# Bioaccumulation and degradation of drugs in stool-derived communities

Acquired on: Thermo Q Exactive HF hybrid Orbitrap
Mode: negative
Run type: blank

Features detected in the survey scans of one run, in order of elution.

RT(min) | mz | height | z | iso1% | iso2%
1.88 | 140.9962 | 1.9e4 | - | - | -
1.89 | 454.8290 | 2.4e4 | - | - | -
1.89 | 210.9688 | 2.3e4 | - | - | -
1.89 | 235.9084 | 4.9e4 | - | - | -
1.89 | 265.0107 | 3.3e4 | - | - | -
1.89 | 269.0419 | 2.5e4 | - | - | -
1.89 | 229.0330 | 2.3e4 | - | - | -
1.89 | 349.0300 | 2.3e4 | - | - | -
1.89 | 356.9997 | 2.3e4 | - | - | -
1.89 | 238.8696 | 2.3e4 | - | - | -
1.90 | 234.0342 | 3.5e4 | - | - | -
1.90 | 188.9840 | 2.5e4 | - | - | -
1.90 | 127.0029 | 2.4e4 | - | - | -
1.90 | 391.0233 | 2.0e4 | - | - | -
1.90 | 173.1039 | 4.8e4 | - | - | -
1.90 | 148.9421 | 2.7e4 | - | - | -
1.90 | 327.8592 | 2.4e4 | - | - | -
1.91 | 137.0236 | 8.0e4 | - | - | -
1.91 | 100.0031 | 7.8e4 | - | - | -
1.91 | 210.9997 | 3.2e4 | - | - | -
1.91 | 173.1178 | 2.7e4 | - | - | -
1.91 | 127.0506 | 2.0e4 | - | - | -
1.91 | 152.0347 | 2.0e4 | - | - | -
1.91 | 112.9616 | 1.5e5 | - | - | -
1.91 | 238.9948 | 2.9e4 | - | - | -
1.91 | 88.9871 | 2.7e4 | - | - | -
1.91 | 265.1480 | 2.5e4 | - | - | -
1.91 | 403.8317 | 2.4e4 | - | - | -
1.91 | 237.8710 | 2.3e4 | - | - | -
1.92 | 132.0295 | 4.4e4 | - | - | -
1.92 | 233.9706 | 3.6e4 | - | - | -
1.92 | 61.9963 | 3.1e4 | - | - | -
1.92 | 253.0749 | 2.8e4 | - | - | -
1.92 | 109.0287 | 2.1e4 | - | - | -
1.92 | 103.9194 | 4.3e4 | - | - | -
1.92 | 276.9292 | 2.7e4 | - | - | -
1.92 | 179.9024 | 2.0e4 | - | - | -
1.93 | 177.0624 | 1.7e5 | - | - | -
1.93 | 385.8737 | 8.4e4 | - | - | -
1.93 | 555.2208 | 6.9e4 | - | - | -
1.93 | 311.1037 | 4.6e4 | - | - | -
1.93 | 260.1062 | 4.1e4 | - | - | -
1.93 | 197.8075 | 3.8e4 | - | - | -
1.93 | 245.0502 | 3.4e4 | - | - | -
1.93 | 115.0028 | 2.9e4 | - | - | -
1.93 | 313.0119 | 2.6e4 | - | - | -
1.93 | 94.9242 | 2.5e4 | - | - | -
1.93 | 145.0075 | 2.5e4 | - | - | -
1.93 | 295.0410 | 1.9e4 | - | - | -
1.93 | 497.1678 | 1.1e5 | 1 | 24 | -
1.93 | 100.9526 | 3.8e4 | - | - | -
1.93 | 120.9899 | 2.8e4 | - | - | -
1.93 | 162.8764 | 2.5e4 | - | - | -
1.94 | 248.0801 | 1.3e5 | 2 | 24 | -
1.94 | 189.9312 | 1.3e5 | - | - | -
1.94 | 128.0093 | 5.0e4 | - | - | -
1.94 | 127.0141 | 3.9e4 | - | - | -
1.94 | 167.0337 | 3.3e4 | - | - | -
1.94 | 128.0612 | 2.3e4 | - | - | -
1.94 | 479.0346 | 2.1e4 | - | - | -
1.94 | 261.0187 | 2.1e4 | - | - | -
1.94 | 191.9280 | 4.0e4 | - | - | -
1.94 | 159.0293 | 2.9e4 | - | - | -
1.94 | 235.0197 | 2.3e4 | - | - | -
1.95 | 241.0722 | 2.5e4 | - | - | -
1.95 | 405.0172 | 2.3e4 | - | - | -
1.95 | 68.9847 | 2.0e4 | - | - | -
1.95 | 113.0077 | 2.0e5 | - | - | -
1.95 | 175.9807 | 1.0e5 | - | - | -
1.95 | 215.0327 | 3.1e4 | - | - | -
1.95 | 116.9201 | 2.7e4 | - | - | -
1.95 | 203.0133 | 2.5e4 | - | - | -
1.95 | 185.0063 | 2.5e4 | - | - | -
1.95 | 336.9933 | 2.0e4 | - | - | -
1.96 | 112.9895 | 5.5e4 | - | - | -
1.96 | 130.0587 | 2.8e4 | - | - | -
1.96 | 404.8460 | 2.4e4 | - | - | -
1.96 | 226.9783 | 2.1e5 | - | - | -
1.96 | 285.0311 | 7.2e4 | - | - | -
1.96 | 98.9060 | 4.5e4 | - | - | -
1.96 | 94.0290 | 4.5e4 | - | - | -
1.96 | 84.9898 | 2.8e4 | - | - | -
1.96 | 201.1242 | 2.1e4 | - | - | -
1.96 | 319.2314 | 2.0e4 | - | - | -
1.97 | 113.0060 | 1.9e5 | - | - | -
1.97 | 112.9619 | 1.7e5 | - | - | -
1.97 | 72.9922 | 1.2e5 | - | - | -
1.97 | 273.8913 | 4.9e4 | - | - | -
1.97 | 177.9026 | 3.5e4 | - | - | -
1.97 | 291.0286 | 2.9e4 | - | - | -
1.97 | 429.0366 | 2.4e4 | - | - | -
1.97 | 210.8837 | 2.1e4 | - | - | -
1.97 | 329.0258 | 1.9e4 | - | - | -
1.97 | 90.9863 | 7.6e4 | - | - | -
1.97 | 260.9164 | 4.4e4 | - | - | -
1.97 | 213.8795 | 3.1e4 | - | - | -
1.97 | 233.0041 | 2.8e4 | - | - | -
1.97 | 214.0706 | 2.7e4 | - | - | -
1.97 | 397.0135 | 2.1e4 | - | - | -
1.98 | 287.0140 | 2.9e4 | - | - | -
1.98 | 149.0070 | 2.6e4 | - | - | -
1.98 | 237.8711 | 2.5e4 | - | - | -
1.98 | 417.0371 | 2.4e4 | - | - | -
1.98 | 342.8244 | 2.4e4 | - | - | -
1.98 | 433.0124 | 2.3e4 | - | - | -
1.99 | 142.9811 | 4.2e4 | - | - | -
1.99 | 341.0250 | 2.7e4 | - | - | -
1.99 | 367.0217 | 2.4e4 | - | - | -
1.99 | 349.0495 | 2.3e4 | - | - | -
1.99 | 379.0400 | 2.1e4 | - | - | -
1.99 | 263.0147 | 2.6e4 | - | - | -
1.99 | 361.0326 | 2.6e4 | - | - | -
1.99 | 265.0107 | 2.6e4 | - | - | -
1.99 | 124.9832 | 2.5e4 | - | - | -
1.99 | 334.9974 | 2.5e4 | - | - | -
1.99 | 61.9882 | 2.4e4 | - | - | -
1.99 | 159.1020 | 2.3e4 | - | - | -
1.99 | 372.8078 | 2.2e4 | - | - | -
1.99 | 400.7921 | 2.0e4 | - | - | -
2.00 | 264.8818 | 3.6e4 | - | - | -
2.00 | 385.1726 | 3.5e4 | - | - | -
2.00 | 128.0092 | 3.4e4 | - | - | -
2.00 | 140.0346 | 3.2e4 | - | - | -
2.00 | 152.0347 | 3.1e4 | - | - | -
2.00 | 151.0395 | 2.5e4 | - | - | -
2.00 | 351.0286 | 2.4e4 | - | - | -
2.00 | 98.9711 | 2.4e4 | - | - | -
2.00 | 112.0033 | 2.2e4 | - | - | -
2.00 | 91.0193 | 7.8e4 | - | - | -
2.00 | 61.9964 | 3.6e4 | - | - | -
2.00 | 254.9899 | 3.5e4 | - | - | -
2.00 | 192.0661 | 3.4e4 | - | - | -
2.00 | 319.0215 | 2.8e4 | - | - | -
2.00 | 335.0144 | 2.7e4 | - | - | -
2.00 | 295.0209 | 2.6e4 | - | - | -
2.00 | 437.0239 | 2.6e4 | - | - | -
2.00 | 333.0006 | 2.6e4 | - | - | -
2.00 | 321.9038 | 2.5e4 | - | - | -
2.00 | 401.0059 | 2.5e4 | - | - | -
2.00 | 433.0485 | 2.4e4 | - | - | -
2.00 | 374.8171 | 2.3e4 | - | - | -
2.00 | 431.0160 | 2.1e4 | - | - | -
2.00 | 194.9049 | 7.6e4 | - | - | -
2.00 | 255.8221 | 5.3e4 | - | - | -
2.00 | 358.8464 | 4.9e4 | - | - | -
2.00 | 164.9564 | 4.0e4 | - | - | -
2.00 | 61.9786 | 3.6e4 | - | - | -
2.00 | 267.8745 | 3.3e4 | - | - | -
2.00 | 149.0238 | 2.8e4 | - | - | -
2.00 | 401.0255 | 2.3e4 | - | - | -
2.00 | 357.0002 | 2.3e4 | - | - | -
2.00 | 122.0320 | 2.2e4 | - | - | -
2.01 | 388.8417 | 9.8e4 | - | - | -
2.01 | 223.9084 | 3.2e4 | - | - | -
2.01 | 118.9918 | 2.7e4 | - | - | -
2.01 | 138.8594 | 2.5e4 | - | - | -
2.01 | 252.9804 | 2.5e4 | - | - | -
2.01 | 170.8327 | 2.0e4 | - | - | -
2.01 | 102.9327 | 2.0e4 | - | - | -
2.01 | 210.8839 | 1.9e4 | - | - | -
2.02 | 193.0995 | 2.9e4 | - | - | -
2.02 | 137.9905 | 2.5e4 | - | - | -
2.02 | 276.9291 | 2.1e4 | - | - | -
2.02 | 329.0065 | 1.9e4 | - | - | -
2.02 | 427.0411 | 1.9e4 | - | - | -
2.02 | 371.1570 | 5.1e4 | - | - | -
2.02 | 162.8765 | 3.4e4 | - | - | -
2.02 | 244.9855 | 3.2e4 | - | - | -
2.03 | 222.9995 | 3.5e4 | - | - | -
2.03 | 342.8357 | 2.4e4 | - | - | -
2.03 | 502.7614 | 3.1e4 | - | - | -
2.03 | 276.9921 | 2.7e4 | - | - | -
2.03 | 173.1178 | 2.6e4 | - | - | -
2.03 | 207.0506 | 2.5e4 | - | - | -
2.03 | 377.8131 | 2.4e4 | - | - | -
2.04 | 377.0069 | 2.5e4 | - | - | -
2.04 | 256.9207 | 2.4e4 | - | - | -
2.04 | 199.0020 | 2.0e4 | - | - | -
2.04 | 285.0312 | 6.6e4 | - | - | -
2.04 | 190.8785 | 5.1e4 | - | - | -
2.04 | 393.0194 | 2.6e4 | - | - | -
2.04 | 126.0301 | 2.6e4 | - | - | -
2.04 | 190.9178 | 2.2e4 | - | - | -
2.04 | 359.0164 | 2.1e4 | - | - | -
2.05 | 199.8865 | 5.2e4 | - | - | -
2.05 | 190.8818 | 3.9e4 | - | - | -
2.05 | 151.0394 | 3.2e4 | - | - | -
2.05 | 265.0110 | 3.0e4 | - | - | -
2.05 | 221.0040 | 2.7e4 | - | - | -
2.05 | 148.9421 | 2.5e4 | - | - | -
2.05 | 112.0033 | 2.2e4 | - | - | -
2.05 | 190.9742 | 4.5e4 | - | - | -
2.05 | 364.8722 | 4.1e4 | - | - | -
2.05 | 327.8593 | 3.0e4 | - | - | -
2.05 | 135.0444 | 2.8e4 | - | - | -
2.05 | 178.8836 | 2.6e4 | - | - | -
2.05 | 375.0285 | 2.3e4 | - | - | -
2.05 | 326.9034 | 8.1e4 | - | - | -
2.05 | 112.9889 | 5.4e4 | - | - | -
2.05 | 234.0341 | 3.4e4 | - | - | -
2.05 | 289.9368 | 3.1e4 | - | - | -
2.05 | 482.7895 | 2.5e4 | - | - | -
2.05 | 187.8138 | 2.0e4 | - | - | -
2.05 | 210.9995 | 2.0e4 | - | - | -
2.06 | 165.0220 | 1.7e5 | - | - | -
2.06 | 357.1414 | 6.5e4 | - | - | -
2.06 | 61.9963 | 3.6e4 | - | - | -
2.06 | 201.1240 | 2.6e4 | - | - | -
2.06 | 238.8697 | 2.4e4 | - | - | -
2.06 | 368.9993 | 2.1e4 | - | - | -
2.07 | 387.8424 | 7.0e4 | - | - | -
2.07 | 115.0028 | 2.7e4 | - | - | -
2.07 | 188.9412 | 2.6e4 | - | - | -
2.07 | 367.0398 | 2.5e4 | - | - | -
2.07 | 187.9283 | 2.4e4 | - | - | -
2.07 | 333.0010 | 2.4e4 | - | - | -
2.07 | 190.8582 | 2.1e4 | - | - | -
2.07 | 196.8940 | 1.1e5 | - | - | -
2.07 | 279.0084 | 2.6e4 | - | - | -
2.07 | 124.9542 | 2.5e4 | - | - | -
2.07 | 188.9123 | 2.3e4 | - | - | -
2.07 | 118.9261 | 2.0e4 | - | - | -
2.08 | 119.0162 | 4.8e4 | - | - | -
2.08 | 239.0665 | 3.1e4 | - | - | -
2.08 | 166.0504 | 2.8e4 | - | - | -
2.08 | 413.0252 | 2.6e4 | - | - | -
2.08 | 178.0504 | 2.3e4 | - | - | -
2.08 | 197.9628 | 1.6e5 | - | - | -
2.08 | 194.9239 | 5.4e4 | - | - | -
2.08 | 331.9327 | 2.4e4 | - | - | -
2.08 | 130.1138 | 2.3e4 | - | - | -
2.08 | 145.0074 | 1.9e4 | - | - | -
2.08 | 137.9859 | 6.2e4 | - | - | -
2.08 | 129.9750 | 5.1e4 | - | - | -
2.08 | 454.8289 | 2.8e4 | - | - | -
2.08 | 155.8965 | 2.0e4 | - | - | -
2.08 | 112.6480 | 2.0e4 | - | - | -
2.09 | 190.9772 | 5.4e4 | - | - | -
2.09 | 125.0048 | 4.3e4 | - | - | -
2.09 | 357.0189 | 2.7e4 | - | - | -
2.09 | 379.0398 | 2.3e4 | - | - | -
2.09 | 185.0064 | 2.2e4 | - | - | -
2.09 | 113.3232 | 2.2e4 | - | - | -
2.09 | 264.9475 | 7.6e4 | - | - | -
2.09 | 251.0206 | 4.9e4 | - | - | -
2.09 | 149.0070 | 3.2e4 | - | - | -
2.09 | 287.0130 | 3.1e4 | - | - | -
2.09 | 149.9938 | 2.0e4 | - | - | -
2.09 | 359.0165 | 1.9e4 | - | - | -
2.10 | 103.9757 | 2.9e4 | - | - | -
2.10 | 146.0242 | 2.0e4 | - | - | -
2.10 | 152.0345 | 2.0e4 | - | - | -
2.11 | 90.9327 | 5.2e4 | - | - | -
2.11 | 212.9157 | 4.7e4 | - | - | -
2.11 | 190.9745 | 4.4e4 | - | - | -
2.11 | 173.0225 | 3.1e4 | - | - | -
2.11 | 253.0748 | 2.8e4 | - | - | -
2.11 | 414.7681 | 2.5e4 | - | - | -
2.11 | 90.9874 | 8.6e4 | - | - | -
2.11 | 159.0293 | 5.2e4 | - | - | -
2.11 | 109.0286 | 3.2e4 | - | - | -
2.11 | 128.0090 | 2.4e4 | - | - | -
2.11 | 401.0253 | 2.0e4 | - | - | -
2.12 | 189.0400 | 6.7e4 | - | - | -
2.12 | 329.0260 | 2.7e4 | - | - | -
2.12 | 384.8463 | 7.6e4 | - | - | -
2.12 | 142.9811 | 4.9e4 | - | - | -
2.12 | 134.9137 | 3.9e4 | - | - | -
2.12 | 342.8773 | 3.3e4 | - | - | -
2.12 | 347.0338 | 2.8e4 | - | - | -
2.12 | 238.8695 | 2.8e4 | - | - | -
2.12 | 181.8993 | 2.6e4 | - | - | -
2.12 | 192.0661 | 2.6e4 | - | - | -
2.12 | 128.0611 | 2.1e4 | - | - | -
2.12 | 168.8865 | 2.0e4 | - | - | -
2.13 | 222.9834 | 3.1e4 | - | - | -
2.13 | 126.9042 | 2.8e4 | - | - | -
2.13 | 178.8836 | 2.7e4 | - | - | -
2.13 | 256.9208 | 2.5e4 | - | - | -
2.13 | 351.0448 | 2.4e4 | - | - | -
2.13 | 286.9510 | 7.7e4 | - | - | -
2.13 | 184.0069 | 4.4e4 | - | - | -
2.13 | 199.0971 | 2.9e4 | - | - | -
2.13 | 159.1020 | 2.8e4 | - | - | -
2.13 | 250.1449 | 2.7e4 | - | - | -
2.13 | 303.0075 | 2.6e4 | - | - | -
2.13 | 397.0306 | 2.4e4 | - | - | -
2.13 | 294.8306 | 2.0e4 | - | - | -
2.14 | 191.9279 | 5.6e4 | - | - | -
2.14 | 77.0035 | 3.4e4 | - | - | -
2.14 | 253.0105 | 2.9e4 | - | - | -
2.14 | 86.0239 | 2.4e4 | - | - | -
2.14 | 482.7900 | 2.2e4 | - | - | -
2.14 | 269.0419 | 2.0e4 | - | - | -
2.14 | 337.0131 | 2.0e4 | - | - | -
2.14 | 289.8855 | 3.3e4 | - | - | -
2.14 | 157.0249 | 3.1e4 | - | - | -
2.14 | 163.0395 | 2.5e4 | - | - | -
2.14 | 321.8724 | 2.2e4 | - | - | -
2.14 | 152.9039 | 2.2e4 | - | - | -
2.14 | 108.0446 | 2.1e4 | - | - | -
2.14 | 462.8052 | 2.0e4 | - | - | -
2.14 | 160.8053 | 6.5e4 | - | - | -
2.14 | 143.0343 | 3.7e4 | - | - | -
2.14 | 164.0347 | 3.4e4 | - | - | -
2.14 | 171.1021 | 3.3e4 | - | - | -
2.14 | 331.8073 | 2.6e4 | - | - | -
2.14 | 399.0101 | 2.3e4 | - | - | -
2.15 | 61.9968 | 3.2e4 | - | - | -
2.15 | 374.8171 | 3.0e4 | - | - | -
2.15 | 295.0208 | 2.4e4 | - | - | -
2.15 | 125.8723 | 2.3e4 | - | - | -
2.15 | 109.0400 | 2.1e4 | - | - | -
2.15 | 272.8829 | 6.0e4 | - | - | -
2.15 | 210.9311 | 3.5e4 | - | - | -
2.15 | 242.8999 | 2.6e4 | - | - | -
2.15 | 120.9900 | 2.5e4 | - | - | -
2.15 | 153.0299 | 2.4e4 | - | - | -
2.15 | 296.9191 | 2.4e4 | - | - | -
2.15 | 90.0269 | 2.2e4 | - | - | -
2.15 | 254.9185 | 2.2e4 | - | - | -
2.15 | 327.0104 | 2.1e4 | - | - | -
2.16 | 332.8044 | 4.7e4 | - | - | -
2.16 | 122.9748 | 3.5e4 | - | - | -
2.16 | 315.0101 | 2.8e4 | - | - | -
2.16 | 320.8865 | 2.7e4 | - | - | -
2.16 | 328.8115 | 2.4e4 | - | - | -
2.16 | 415.0207 | 2.3e4 | - | - | -
2.16 | 380.8092 | 2.2e4 | - | - | -
2.16 | 141.9849 | 2.1e4 | - | - | -
2.16 | 330.8071 | 1.4e5 | - | - | -
2.16 | 208.9343 | 8.5e4 | - | - | -
2.16 | 172.9574 | 8.2e4 | - | - | -
2.16 | 153.8993 | 4.6e4 | - | - | -
2.16 | 274.8903 | 4.2e4 | - | - | -
2.16 | 347.0338 | 3.6e4 | - | - | -
2.16 | 390.8374 | 3.6e4 | - | - | -
2.16 | 335.0143 | 2.9e4 | - | - | -
2.16 | 375.8159 | 2.8e4 | - | - | -
2.16 | 126.0301 | 2.7e4 | - | - | -
2.16 | 122.8933 | 2.4e4 | - | - | -
2.17 | 178.9037 | 6.0e4 | - | - | -
2.17 | 247.0824 | 3.5e4 | - | - | -
2.17 | 207.0507 | 2.8e4 | - | - | -
2.17 | 488.7667 | 2.8e4 | - | - | -
2.17 | 264.8510 | 2.3e4 | - | - | -
2.17 | 288.9469 | 2.1e4 | - | - | -
2.17 | 127.0029 | 1.9e4 | - | - | -
2.17 | 378.8099 | 9.2e4 | - | - | -
2.17 | 385.8448 | 5.6e4 | - | - | -
2.17 | 241.9106 | 5.0e4 | - | - | -
2.17 | 424.7972 | 4.1e4 | - | - | -
2.17 | 342.8243 | 2.6e4 | - | - | -
2.17 | 286.9963 | 2.4e4 | - | - | -
2.17 | 155.0119 | 2.4e4 | - | - | -
2.17 | 251.0143 | 2.2e4 | - | - | -
2.17 | 210.9995 | 2.0e4 | - | - | -
2.18 | 408.8233 | 1.2e5 | 1 | 21 | -
2.18 | 335.8913 | 8.8e4 | - | - | -
2.18 | 486.7664 | 5.6e4 | - | - | -
2.18 | 139.9982 | 4.3e4 | - | - | -
2.18 | 316.8745 | 4.3e4 | - | - | -
2.18 | 375.8446 | 4.0e4 | - | - | -
2.18 | 250.8842 | 3.8e4 | - | - | -
2.18 | 476.7373 | 3.7e4 | - | - | -
2.18 | 218.9632 | 3.4e4 | - | - | -
2.18 | 90.9992 | 2.9e4 | - | - | -
2.18 | 414.7685 | 2.8e4 | - | - | -
2.18 | 168.9804 | 2.4e4 | - | - | -
2.18 | 381.9150 | 2.4e4 | - | - | -
2.19 | 148.0431 | 1.8e5 | - | - | -
2.19 | 160.8034 | 1.3e5 | - | - | -
2.19 | 210.9688 | 4.7e4 | - | - | -
2.19 | 400.7920 | 3.7e4 | - | - | -
2.19 | 104.9530 | 3.5e4 | - | - | -
2.19 | 332.8488 | 2.4e4 | - | - | -
2.19 | 237.8711 | 2.3e4 | - | - | -
2.19 | 398.7946 | 7.9e4 | - | - | -
2.19 | 232.8787 | 6.9e4 | - | - | -
2.19 | 208.9732 | 6.3e4 | - | - | -
2.19 | 327.8592 | 4.4e4 | - | - | -
2.19 | 170.8327 | 3.4e4 | - | - | -
2.19 | 215.0327 | 3.4e4 | - | - | -
2.19 | 118.9300 | 2.6e4 | - | - | -
2.20 | 102.9559 | 1.2e5 | - | - | -
2.20 | 124.8849 | 5.3e4 | - | - | -
2.20 | 94.9162 | 4.4e4 | - | - | -
2.20 | 179.9022 | 4.0e4 | - | - | -
2.20 | 331.8074 | 3.1e4 | - | - | -
2.20 | 140.0347 | 2.6e4 | - | - | -
2.21 | 187.8125 | 7.2e4 | - | - | -
2.21 | 145.8615 | 5.6e4 | - | - | -
2.21 | 189.8096 | 5.2e4 | - | - | -
2.21 | 194.0818 | 3.9e4 | - | - | -
2.21 | 164.7965 | 1.9e5 | - | - | -
2.21 | 163.4242 | 7.7e4 | - | - | -
2.21 | 161.4163 | 7.0e4 | - | - | -
2.22 | 110.8981 | 1.6e5 | - | - | -
2.22 | 209.8334 | 1.4e5 | - | - | -
2.22 | 154.9275 | 1.3e5 | - | - | -
